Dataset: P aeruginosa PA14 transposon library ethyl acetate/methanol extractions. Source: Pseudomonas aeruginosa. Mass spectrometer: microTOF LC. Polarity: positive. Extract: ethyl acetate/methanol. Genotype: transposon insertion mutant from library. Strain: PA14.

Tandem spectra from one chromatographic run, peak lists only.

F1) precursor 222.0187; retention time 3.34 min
> 152.0491/132
> 153.0453/68
> 170.0608/94
> 171.0457/32
> 178.9587/40
> 179.0626/1000
> 180.0605/31
> 197.0705/173
> 205.1936/36
> 207.0532/530
> 208.9381/46

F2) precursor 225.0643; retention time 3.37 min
> 152.0489/122
> 153.0429/61
> 170.0581/43
> 171.0569/35
> 179.0606/1000
> 180.0626/150
> 197.0697/57
> 207.0549/364
> 208.0593/69
> 225.0665/138

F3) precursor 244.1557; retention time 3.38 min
> 146.0560/257
> 158.0718/96
> 159.0657/1000
> 160.0772/73
> 162.0518/124
> 168.0826/147
> 171.0624/105
> 172.0761/248
> 174.0674/83
> 175.0613/92
> 177.0408/133
> 179.0698/115
> 185.0868/174
> 194.0988/110
> 197.0777/101
> 198.0928/151
> 200.1213/101
> 210.0891/385
> 212.1041/243
> 224.1092/142
> 228.1060/124
> 242.1568/110

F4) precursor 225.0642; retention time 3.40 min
> 152.0492/95
> 153.0468/49
> 170.0593/36
> 171.0558/43
> 179.0608/1000
> 180.0624/176
> 197.0715/66
> 207.0563/293
> 208.0586/72
> 225.0656/128

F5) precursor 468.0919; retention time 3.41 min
> 168.0164/31
> 169.9637/30
> 179.0590/78
> 207.0547/86
> 220.0248/33
> 224.1091/35
> 225.0679/161
> 237.0380/45
> 247.0495/1000
> 253.0439/298
> 254.0460/33
> 255.0399/70
> 256.0434/45
> 262.0480/200
> 265.0642/100
> 273.0558/143
> 309.0058/40
> 317.0463/60

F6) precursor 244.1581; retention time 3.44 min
> 116.0561/252
> 120.0381/309
> 145.0494/234
> 154.0663/318
> 156.0770/486
> 158.0586/636
> 159.0667/1000
> 160.0754/243
> 162.0472/215
> 164.0576/299
> 172.0725/785
> 174.0514/224
> 176.0670/224
> 181.9512/299
> 183.0697/252
> 184.0728/337
> 185.0805/748
> 186.0875/252
> 189.0786/355
> 197.0850/206
> 198.0885/991
> 200.0400/196
> 212.1012/514
> 213.9312/290
> 242.1564/514

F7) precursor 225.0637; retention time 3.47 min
> 152.0515/59
> 170.0602/37
> 179.0599/1000
> 180.0603/262
> 184.0741/83
> 197.0726/68
> 198.0705/44
> 207.0568/413
> 208.0580/87
> 225.0645/112

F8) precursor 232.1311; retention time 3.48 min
> 146.0617/118
> 147.0703/74
> 148.0655/94
> 154.1534/66
> 159.0653/410
> 160.0653/171
> 172.0702/116
> 173.0437/80
> 174.0513/77
> 175.0622/796
> 176.0669/154
> 186.0582/88
> 188.0720/69
> 230.1514/1000
> 232.1336/658

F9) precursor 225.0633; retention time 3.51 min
> 71.9516/37
> 125.0363/44
> 130.0359/37
> 152.0502/130
> 153.0608/32
> 170.0550/34
> 171.0623/45
> 179.0605/1000
> 179.9449/56
> 180.0665/219
> 188.9647/53
> 197.0701/82
> 207.0544/491
> 208.0569/43
> 225.0672/151

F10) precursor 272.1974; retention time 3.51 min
> 113.0070/90
> 120.0521/66
> 129.0565/73
> 144.0446/59
> 146.0585/68
> 159.0695/1000
> 160.0710/126
> 169.0839/53
> 172.0763/489
> 173.0806/90
> 175.0535/46
> 176.0656/75
> 183.0625/42
> 184.0765/692
> 185.0772/249
> 186.0883/110
> 192.9017/93
> 198.0885/79
> 206.0435/53
> 213.1116/73
> 221.1607/48
> 222.1002/48
> 224.0562/82
> 226.0790/57
> 228.1636/48
> 229.1660/77
> 270.1852/956

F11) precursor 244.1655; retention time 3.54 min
> 143.0747/36
> 147.0621/35
> 156.0826/34
> 158.0558/95
> 159.0677/1000
> 160.0722/210
> 162.0555/80
> 172.0720/241
> 173.0781/191
> 175.0656/31
> 177.0327/31
> 184.0754/120
> 185.0821/88
> 186.0781/34
> 199.0857/35
> 202.0828/30
> 242.1547/70

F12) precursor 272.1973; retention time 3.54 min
> 130.0651/15
> 154.0665/21
> 159.0672/343
> 167.0677/19
> 172.0769/171
> 173.0836/47
> 175.0601/51
> 176.0756/13
> 178.0603/20
> 183.0622/13
> 183.1226/21
> 184.0757/134
> 185.0815/115
> 186.0879/52
> 187.0895/19
> 195.0769/17
> 199.1037/24
> 200.1033/31
> 206.0468/37
> 220.2423/16
> 221.2272/18
> 224.0615/19
> 258.1569/15
> 270.0488/12
> 270.1866/326
> 272.2008/1000

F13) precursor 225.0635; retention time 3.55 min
> 97.9850/47
> 116.9713/55
> 149.0990/49
> 152.0449/77
> 153.0450/77
> 154.0427/46
> 170.0551/90
> 179.0624/1000
> 180.0638/279
> 182.0804/50
> 182.2008/36
> 185.9714/41
> 197.0733/72
> 207.0565/192
> 208.0565/46
> 211.0122/34
> 212.0616/50

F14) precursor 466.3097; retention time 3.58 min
> 95.0854/168
> 109.0978/146
> 147.1162/139
> 156.0825/131
> 158.0809/219
> 171.1149/193
> 175.1366/146
> 183.1184/139
> 185.1024/135
> 199.1476/325
> 201.1629/201
> 209.1366/292
> 213.1508/219
> 225.1575/153
> 227.1465/621
> 229.1597/168
> 237.1673/190
> 254.2085/193
> 260.0446/153
> 264.1724/237
> 309.2303/161
> 319.2393/559
> 321.2367/179
> 337.2526/533
> 338.2630/230
> 372.9162/131
> 412.2852/1000
> 413.2819/336

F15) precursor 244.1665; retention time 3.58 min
> 128.0448/15
> 130.0578/22
> 134.0570/29
> 145.0561/17
> 158.0601/35
> 159.0669/479
> 160.0712/46
> 161.0750/14
> 167.0758/22
> 172.0748/312
> 173.0773/57
> 174.0594/17
> 175.0640/32
> 184.0719/117
> 185.0755/20
> 188.0690/21
> 201.1143/20
> 227.0865/14
> 242.1517/75
> 244.1679/1000

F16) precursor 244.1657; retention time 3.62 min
> 105.0679/20
> 127.0801/18
> 130.0650/35
> 133.0478/19
> 146.0592/50
> 147.0667/39
> 158.0602/54
> 159.0680/554
> 160.0789/27
> 168.0788/20
> 172.0748/210
> 173.0790/95
> 174.0556/31
> 177.0495/20
> 178.0857/22
> 184.0704/80
> 185.0788/48
> 186.0580/40
> 188.0633/19
> 198.0885/26
> 210.0335/23
> 242.1543/109
> 244.1683/1000

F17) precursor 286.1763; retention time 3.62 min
> 118.0629/238
> 146.0635/186
> 147.0667/134
> 159.0589/610
> 160.1783/232
> 161.0750/174
> 163.0793/134
> 171.0706/151
> 172.0848/279
> 173.0824/151
> 174.0514/163
> 175.0620/506
> 176.0670/180
> 177.0495/134
> 183.0727/459
> 183.1656/186
> 184.0788/232
> 186.0581/564
> 188.0830/157
> 198.0980/325
> 226.1269/134
> 240.1386/134
> 241.1387/139
> 255.1646/145
> 262.2592/221
> 268.1732/372
> 270.1812/1000
> 277.0052/145

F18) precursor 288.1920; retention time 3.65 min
> 123.1234/69
> 145.0561/75
> 158.0636/72
> 159.0651/828
> 160.0734/63
> 168.0789/95
> 172.0711/140
> 174.0514/75
> 175.0615/370
> 176.0640/198
> 182.0888/77
> 183.0686/97
> 184.0769/158
> 185.0770/189
> 186.0552/169
> 189.0786/75
> 198.0957/327
> 201.0856/86
> 202.0785/83
> 215.0417/66
> 226.1269/77
> 228.1443/75
> 231.0902/69
> 238.0702/80
> 240.1462/69
> 270.1831/1000
> 271.1903/315
> 286.1803/596

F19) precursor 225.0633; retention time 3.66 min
> 101.9461/118
> 152.0476/250
> 153.0474/82
> 179.0594/1000
> 180.0659/313
> 181.0557/92
> 182.0841/50
> 197.0752/55
> 197.9360/50
> 207.0545/176
> 208.0650/108
> 218.1095/76
> 225.0642/79

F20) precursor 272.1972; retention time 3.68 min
> 104.0447/18
> 116.0493/18
> 133.0479/11
> 145.0485/14
> 147.0900/15
> 156.0744/27
> 158.0602/22
> 159.0675/252
> 160.0708/85
> 168.0820/76
> 172.0765/191
> 173.0803/85
> 175.0609/28
> 182.0975/13
> 183.0708/15
> 184.0761/191
> 185.0849/58
> 186.0892/51
> 187.0918/30
> 188.0634/23
> 189.0875/14
> 198.0900/39
> 199.0947/20
> 200.0662/21
> 214.1021/23
> 255.0833/16
> 270.1856/265
> 272.2010/1000

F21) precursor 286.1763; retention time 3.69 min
> 100.0336/69
> 130.0578/138
> 145.0562/86
> 146.0589/86
> 147.0695/97
> 158.0497/140
> 159.0656/490
> 160.0739/80
> 162.0554/155
> 172.0687/198
> 174.0515/72
> 175.0706/364
> 183.0678/149
> 184.0758/183
> 185.0828/192
> 188.0634/146
> 198.0899/393
> 199.0993/77
> 202.0828/80
> 206.1534/86
> 218.1284/100
> 221.9388/89
> 256.1330/80
> 256.9804/83
> 268.1740/89
> 270.1877/673
> 284.1928/72
> 286.1804/1000

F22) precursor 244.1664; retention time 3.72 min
> 84.9596/24
> 103.0523/18
> 105.0353/23
> 130.0651/27
> 131.0702/27
> 144.0905/22
> 147.0668/24
> 154.0665/18
> 158.0596/21
> 159.0672/479
> 160.0744/78
> 161.0775/25
> 162.0535/25
> 168.0806/52
> 172.0753/277
> 173.0835/58
> 176.1433/25
> 184.0732/114
> 185.0720/75
> 186.0706/27
> 187.1031/23
> 188.1071/27
> 198.0692/26
> 213.0745/22
> 214.0806/31
> 240.1106/18
> 242.1582/89
> 244.1703/1000

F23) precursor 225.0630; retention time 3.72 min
> 134.0645/86
> 146.0636/100
> 151.0120/100
> 152.0477/89
> 153.0460/223
> 170.0551/108
> 179.0600/1000
> 179.9707/74
> 180.0657/717
> 180.1667/52
> 181.0730/134
> 183.0450/123
> 185.0685/74
> 190.9943/78
> 192.0187/115
> 196.0931/112
> 207.0522/606
> 208.0568/190
> 209.0095/182
> 212.0746/74

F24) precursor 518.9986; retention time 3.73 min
> 110.0654/89
> 190.0354/62
> 214.1179/60
> 217.1224/84
> 245.1144/70
> 246.0034/73
> 251.1891/68
> 253.1224/84
> 258.1444/211
> 260.1634/1000
> 261.1738/165
> 277.0054/73
> 309.1627/117
> 360.1401/51
> 396.1245/84
> 396.8607/87
> 396.9750/95
> 489.2709/54

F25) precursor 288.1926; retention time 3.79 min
> 103.0523/53
> 129.0421/52
> 142.0700/44
> 144.0477/48
> 145.0485/107
> 146.0636/77
> 156.0785/44
> 158.0556/162
> 159.0675/461
> 160.0696/85
> 163.0631/53
> 175.0631/229
> 183.0645/73
> 184.0756/78
> 186.0869/84
> 188.0757/77
> 192.0704/52
> 196.0841/60
> 198.0909/192
> 201.0781/50
> 203.0988/50
> 207.2255/64
> 216.0997/68
> 226.1174/78
> 247.1299/73
> 270.1820/219
> 286.1830/370
> 288.1946/1000

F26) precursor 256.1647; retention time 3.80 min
> 77.0341/62
> 103.0523/70
> 131.1577/68
> 145.0537/76
> 146.0636/62
> 156.0825/76
> 158.0576/164
> 159.0680/490
> 170.0535/100
> 171.0706/130
> 172.0727/425
> 173.0857/89
> 174.0568/96
> 175.0597/349
> 183.0694/234
> 184.0771/657
> 185.0828/92
> 186.0589/387
> 188.0678/109
> 198.0911/1000
> 199.1011/189
> 202.0857/62
> 210.0520/87
> 212.1059/260
> 216.0809/64
> 225.1121/62
> 226.1078/76
> 256.1664/262

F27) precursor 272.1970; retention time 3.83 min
> 135.0108/34
> 156.0905/32
> 158.0591/69
> 159.0667/884
> 160.0715/109
> 168.0840/64
> 169.0812/38
> 172.0758/624
> 173.0779/176
> 175.0568/65
> 183.0656/33
> 184.0742/732
> 185.0805/293
> 186.0880/141
> 187.0880/49
> 198.0902/185
> 201.0692/33
> 237.0683/38
> 270.1863/1000

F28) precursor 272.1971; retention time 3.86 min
> 92.0643/31
> 128.0592/31
> 159.0684/1000
> 160.0693/71
> 168.0800/78
> 170.0550/58
> 172.0741/409
> 173.0807/90
> 175.0611/126
> 184.0755/519
> 185.0822/326
> 186.0929/123
> 188.0707/56
> 199.0989/85
> 270.1861/881

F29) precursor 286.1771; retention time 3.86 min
> 118.0629/344
> 120.0381/260
> 144.0751/218
> 146.0592/504
> 158.0590/269
> 159.0645/991
> 160.0734/689
> 162.0631/260
> 170.0550/235
> 172.0724/647
> 175.0665/597
> 176.0655/244
> 183.0765/235
> 184.0790/1000
> 186.0744/244
> 187.0899/244
> 188.0728/294
> 198.0960/756
> 210.0797/286
> 212.1078/319
> 213.1116/252
> 234.9530/227
> 240.2290/311
> 243.9679/252
> 247.1413/260
> 268.1760/260
> 269.1790/470
> 270.1792/412

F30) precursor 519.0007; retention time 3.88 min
> 145.0715/64
> 159.0669/60
> 228.9055/62
> 241.1387/54
> 244.1774/48
> 258.1820/37
> 260.1686/1000
> 261.1693/287
> 272.1992/52
> 273.1992/116
> 274.1757/68
> 275.1941/52
> 282.1636/43
> 309.9924/52
> 347.0992/50
> 350.8023/60
> 395.4648/78
> 422.0602/48
> 443.8361/39
> 478.0841/37
> 517.0921/60

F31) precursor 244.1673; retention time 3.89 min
> 92.0582/17
> 95.9639/18
> 116.0424/18
> 130.0606/29
> 145.0485/48
> 146.0559/23
> 158.0630/17
> 159.0673/530
> 160.0697/87
> 161.0766/17
> 172.0763/176
> 173.0754/51
> 174.0805/17
> 186.0504/75
> 242.1495/24
> 244.1694/1000

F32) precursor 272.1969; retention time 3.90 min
> 130.0650/22
> 146.0598/24
> 156.0825/19
> 159.0670/469
> 160.0708/58
> 168.0793/21
> 172.0758/164
> 173.0788/66
> 175.0624/21
> 184.0749/285
> 185.0805/195
> 186.0891/58
> 188.0721/16
> 198.0872/33
> 270.1834/417
> 272.2007/1000

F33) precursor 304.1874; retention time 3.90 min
> 101.9423/37
> 125.0690/40
> 128.0592/40
> 130.0606/41
> 146.0559/52
> 158.0597/78
> 159.0683/170
> 160.0725/81
> 162.0540/107
> 171.0706/39
> 172.0747/64
> 175.0620/63
> 176.0649/97
> 184.0764/124
> 185.0771/64
> 186.0962/52
> 188.0690/78
> 198.0911/116
> 199.0877/54
> 211.0972/37
> 212.1070/105
> 226.1195/37
> 238.8479/44
> 240.1377/41
> 250.1596/42
> 286.1791/1000
> 287.1812/271
> 304.1873/122

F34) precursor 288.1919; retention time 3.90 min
> 105.0418/40
> 131.0702/42
> 144.0446/43
> 147.0689/66
> 158.0591/37
> 159.0669/225
> 160.0723/125
> 162.0501/105
> 168.0412/44
> 170.9539/54
> 172.0748/230
> 173.0802/71
> 174.0568/44
> 175.0600/286
> 176.0729/59
> 184.0753/143
> 185.0771/58
> 186.0780/53
> 188.0788/68
> 197.0710/44
> 198.0901/157
> 202.0848/44
> 210.0890/43
> 214.1178/37
> 266.9249/49
> 270.1862/56
> 286.1783/343
> 288.1956/1000

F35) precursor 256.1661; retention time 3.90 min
> 105.0679/119
> 107.0833/152
> 116.0356/205
> 128.9842/167
> 130.0650/148
> 146.0636/138
> 155.0728/119
> 158.0637/138
> 159.0648/762
> 162.0554/281
> 167.0593/138
> 168.0742/138
> 172.0744/381
> 173.0773/143
> 175.0582/481
> 179.0141/114
> 183.0707/148
> 184.0733/819
> 185.0706/157
> 186.0568/1000
> 187.0507/200
> 188.0706/257
> 189.0787/133
> 198.9327/138
> 199.0981/152
> 200.0851/109
> 216.9250/157
> 225.9449/138

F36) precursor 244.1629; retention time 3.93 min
> 68.0117/81
> 130.0652/87
> 146.0637/201
> 155.0016/81
> 158.0606/69
> 159.0677/1000
> 160.0703/117
> 172.0772/336
> 173.0775/129
> 175.0622/240
> 184.0727/72
> 184.2198/96
> 186.0552/691
> 187.0552/147
> 188.0869/81
> 199.0634/105
> 200.0730/99
> 201.0693/81
> 202.1038/90
> 210.0800/93
> 226.2806/108

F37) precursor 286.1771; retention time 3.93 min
> 118.0631/102
> 144.0830/99
> 146.0560/329
> 147.0669/133
> 158.0558/97
> 159.0674/870
> 160.0703/193
> 162.0570/343
> 172.0772/99
> 173.0691/180
> 174.0600/108
> 175.0633/348
> 183.0632/171
> 184.0762/605
> 185.0859/168
> 186.0553/290
> 187.0596/97
> 188.0715/163
> 198.0947/392
> 199.1001/135
> 202.0869/97
> 213.1119/110
> 214.1180/166
> 240.1305/97
> 240.2293/130
> 270.1848/149
> 284.2113/144
> 286.1785/1000

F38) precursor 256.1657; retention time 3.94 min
> 130.0652/78
> 131.0411/90
> 132.0719/93
> 143.0748/75
> 146.0560/125
> 147.0644/125
> 159.0686/1000
> 160.0656/137
> 162.0545/128
> 172.0755/405
> 173.0811/312
> 175.0635/477
> 176.0672/75
> 177.0497/75
> 184.0749/137
> 186.0565/913
> 188.0670/75
> 192.0618/78
> 195.1037/112
> 198.1426/90
> 202.0829/206
> 210.0855/106
> 212.1081/103
> 214.1123/97
> 214.1833/84
> 222.9467/118
> 227.8366/140
> 252.9400/103

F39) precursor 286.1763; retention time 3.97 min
> 118.0662/92
> 133.0553/90
> 142.0397/122
> 144.0396/120
> 146.0649/296
> 156.0746/92
> 158.0580/261
> 159.0673/500
> 162.0590/90
> 171.0707/92
> 172.0769/250
> 172.9684/90
> 174.0511/101
> 175.0607/693
> 183.0645/307
> 184.0710/280
> 186.0824/367
> 188.0809/207
> 198.0892/427
> 199.0947/277
> 201.0783/160
> 215.2199/98
> 244.1608/92
> 254.1477/90
> 260.0961/98
> 270.1802/196
> 284.1935/277
> 286.1798/1000

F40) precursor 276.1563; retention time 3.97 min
> 105.0680/58
> 146.0563/125
> 147.0698/42
> 159.0666/139
> 161.0751/61
> 162.0583/93
> 172.0726/60
> 174.0607/56
> 175.0624/1000
> 176.0635/42
> 177.0751/67
> 186.0825/206
> 188.0699/125
> 190.0793/69
> 191.0648/58
> 214.1179/95
> 214.9208/73
> 231.8953/48
> 256.1841/46
> 272.0628/77
> 273.2053/85
> 274.1815/901
> 276.1560/204

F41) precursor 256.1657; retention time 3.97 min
> 104.0512/125
> 120.0591/120
> 146.0652/173
> 158.0558/178
> 159.0656/942
> 160.0702/82
> 161.0832/91
> 168.0828/96
> 172.0746/399
> 173.0942/135
> 175.0636/654
> 176.0672/130
> 183.0708/144
> 184.0802/274
> 185.0867/231
> 186.0587/1000
> 188.0672/260
> 189.0613/91
> 196.1110/183
> 198.0933/216
> 200.0700/139
> 202.0869/139
> 214.0960/260
> 252.9442/72

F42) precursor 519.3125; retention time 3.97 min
> 135.1145/46
> 159.0671/34
> 162.0505/55
> 256.1637/62
> 258.1827/122
> 259.1923/52
> 260.1656/1000
> 261.1706/153
> 262.1665/47
> 274.1801/55
> 276.9312/52
> 277.1540/34
> 289.1339/31
> 290.0884/36
> 298.1337/37
> 341.1402/65
> 371.1583/31
> 415.4995/68
> 458.0075/50

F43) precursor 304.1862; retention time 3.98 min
> 115.0764/67
> 133.0553/78
> 144.0294/102
> 146.0631/191
> 147.0668/75
> 159.0709/67
> 164.0740/56
> 172.0742/56
> 174.0599/94
> 175.0607/548
> 176.0672/223
> 177.0751/51
> 188.0635/62
> 189.0679/67
> 198.0797/65
> 200.0762/73
> 214.0806/97
> 228.1060/54
> 240.2292/89
> 284.1820/177
> 285.2021/56
> 286.1779/1000
> 287.1832/398
> 301.2233/51
> 302.1757/124

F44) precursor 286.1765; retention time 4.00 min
> 132.0426/107
> 144.0392/134
> 146.0589/203
> 147.0690/80
> 156.0791/128
> 158.0603/139
> 159.0675/1000
> 160.0692/96
> 162.0537/230
> 172.0751/279
> 174.0533/79
> 175.0632/666
> 176.0703/124
> 183.0694/250
> 184.0756/628
> 185.0833/120
> 186.0634/286
> 187.0551/71
> 188.0700/257
> 198.0914/551
> 199.0954/175
> 202.0884/134
> 210.0919/92
> 212.1028/134
> 240.1444/65
> 268.1693/100
> 284.2053/63
> 286.1800/554

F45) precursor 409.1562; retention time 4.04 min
> 136.0426/127
> 213.0192/86
> 213.1216/100
> 231.0231/68
> 236.0689/86
> 303.1742/51
> 322.3010/51
> 409.1597/1000

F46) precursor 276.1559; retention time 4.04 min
> 84.9540/77
> 130.0727/58
> 133.0556/92
> 142.0704/47
> 146.0633/252
> 147.0683/117
> 148.0738/60
> 158.0610/58
> 159.0632/273
> 160.0654/134
> 161.0755/68
> 162.0615/102
> 172.0797/117
> 175.0612/1000
> 176.0728/90
> 186.0850/245
> 188.0694/68
> 189.0792/40
> 190.0797/40
> 200.0973/45
> 202.0830/119
> 203.0598/66
> 212.0342/47
> 216.1284/68
> 228.0969/55
> 270.9921/47
> 273.2063/322
> 274.1830/836

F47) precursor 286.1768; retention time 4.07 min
> 146.0551/90
> 156.0830/139
> 158.0629/124
> 159.0676/1000
> 160.0716/170
> 162.0550/235
> 163.0577/103
> 168.0927/68
> 170.0556/83
> 172.0757/97
> 174.0582/135
> 175.0638/659
> 183.0658/176
> 184.0757/527
> 185.0827/154
> 186.0613/248
> 188.0716/273
> 189.0705/80
> 198.0902/770
> 199.0935/110
> 200.0854/151
> 202.0924/79
> 212.1072/135
> 226.1242/223
> 240.1367/72
> 268.1689/62
> 270.1824/169
> 284.1957/115

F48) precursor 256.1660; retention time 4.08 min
> 67.0480/78
> 119.0628/76
> 130.0636/102
> 140.9180/70
> 146.0577/549
> 158.0482/61
> 159.0689/510
> 160.0740/105
> 168.0790/65
> 170.1055/81
> 171.0628/65
> 171.9310/91
> 172.0775/177
> 173.0947/68
> 174.0520/220
> 175.0652/305
> 176.0676/124
> 182.0981/72
> 183.0627/63
> 184.0743/290
> 185.0806/283
> 186.0544/1000
> 187.0513/91
> 188.0687/248
> 198.9154/61
> 200.0639/102
> 202.0924/139
> 206.0076/78

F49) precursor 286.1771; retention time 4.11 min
> 132.0428/43
> 146.0606/45
> 158.0577/157
> 159.0677/422
> 160.0739/91
> 162.0534/153
> 166.0643/45
> 171.0621/59
> 172.0776/206
> 173.0827/46
> 174.0549/61
> 175.0632/304
> 176.0704/49
> 183.0681/96
> 184.0753/509
> 185.0786/126
> 186.0703/45
> 188.0696/83
> 196.0756/70
> 198.0917/376
> 199.0906/73
> 210.0916/55
> 212.1057/111
> 226.1183/60
> 240.1388/86
> 268.1743/57
> 284.2033/77
> 286.1810/1000

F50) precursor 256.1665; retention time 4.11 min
> 130.0621/101
> 132.0501/93
> 145.0533/98
> 146.0636/261
> 147.0670/73
> 154.0588/104
> 158.0560/141
> 159.0673/1000
> 160.0686/98
> 172.0757/598
> 173.0777/171
> 174.0562/177
> 175.0594/489
> 176.0674/155
> 183.0625/79
> 184.0773/250
> 185.0812/225
> 185.9108/65
> 186.0547/750
> 187.0437/93
> 188.0695/312
> 189.0791/79
> 198.0954/98
> 198.9151/70
> 202.0922/146
> 210.0894/84
> 213.0935/90
> 230.1518/101

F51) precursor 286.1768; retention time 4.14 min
> 120.0430/29
> 130.0649/35
> 144.0455/33
> 146.0610/80
> 156.0781/41
> 158.0588/86
> 159.0680/437
> 160.0682/27
> 162.0551/216
> 170.0672/28
> 171.0661/32
> 172.0746/154
> 174.0578/47
> 175.0624/169
> 176.0685/78
> 183.0640/133
> 184.0762/344
> 185.0835/139
> 188.0688/29
> 197.0804/29
> 198.0902/522
> 199.0969/117
> 200.0966/56
> 212.1042/81
> 226.1226/57
> 240.1374/80
> 284.2058/85
> 286.1805/1000
